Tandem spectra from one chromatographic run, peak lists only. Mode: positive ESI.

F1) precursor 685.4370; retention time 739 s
strong (>30%): 685.4327
weak (<5%): 683.4349

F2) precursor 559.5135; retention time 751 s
strong (>30%): 559.5163
weak (<5%): 557.4952

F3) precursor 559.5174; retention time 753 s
strong (>30%): 559.5161
medium (5-30%): 559.4016
weak (<5%): 559.3051

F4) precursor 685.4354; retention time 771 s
strong (>30%): 685.4355
weak (<5%): 685.3027

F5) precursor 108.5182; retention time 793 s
strong (>30%): 57.9378 88.0061 97.0095 101.9495
medium (5-30%): 93.9556 98.9612 99.9320 99.9475 102.9566 106.0163

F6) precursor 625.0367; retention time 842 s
strong (>30%): 622.0287
medium (5-30%): 540.0063 623.0316
weak (<5%): 393.9709 455.9869 475.9946 477.9898 558.0167

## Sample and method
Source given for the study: food fermentation metagenome
Instrument: maXis
Preparation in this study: Standard ethanol extraction; C18 reversed-phase UHPLC; Bruker maXis Impact QTOF, positive mode data-dependent MS/MS.
Material: roots 2-pressed juice
Extract: ethanol
Method: C18 UHPLC, positive mode, maXis Impact
Beverage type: plant
Study: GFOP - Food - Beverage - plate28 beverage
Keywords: food, beverage, GFOP
